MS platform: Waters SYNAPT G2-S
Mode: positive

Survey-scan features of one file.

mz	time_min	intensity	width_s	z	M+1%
610.176	1.68	4.6e2	10	-	-
240.002	1.70	8.8e2	4	-	-
255.976	1.70	6.8e2	4	-	-
118.064	1.70	6.3e2	4	-	-
130.064	1.70	4.7e2	4	-	-
752.229	1.75	5.5e2	14	1	22
366.153	1.95	8.7e2	4	-	-
487.502	1.95	4.8e2	23	-	-
165.102	2.00	1.3e3	4	-	-
686.196	2.00	6.8e2	29	1	45
760.216	2.04	1.0e3	15	1	47
832.232	2.04	9.3e2	10	-	-
834.230	2.04	7.5e2	8	1	35
758.216	2.07	1.5e3	44	-	-
297.143	2.07	1.5e3	6	-	-
243.100	2.07	9.6e2	4	-	-
436.158	2.07	7.2e2	4	-	-
383.110	2.07	5.1e2	4	-	-
160.133	2.11	1.8e3	4	-	-
751.228	2.11	7.6e2	20	-	-
138.054	2.16	6.3e3	5	-	-
150.091	2.16	7.0e2	7	-	-
833.246	2.16	4.7e2	15	-	-
684.199	2.19	1.2e3	32	-	-
515.534	2.29	7.1e2	50	-	-
459.473	2.29	6.2e2	63	-	-
834.234	2.31	6.0e2	22	-	-
124.024	2.32	8.3e2	85	-	-
759.218	2.41	9.2e2	33	-	-
832.235	2.41	8.1e2	15	-	-
710.203	2.41	7.7e2	57	-	-
760.214	2.52	6.3e2	7	-	-
148.133	2.54	6.6e2	5	-	-
273.047	2.56	6.6e2	4	-	-
104.106	2.63	3.6e3	5	1	6
195.112	2.66	5.3e2	4	-	-
212.237	2.69	5.0e2	38	1	19
832.230	2.74	6.6e2	7	-	-
686.197	2.76	5.4e2	34	-	-
268.299	2.83	4.7e2	28	-	-
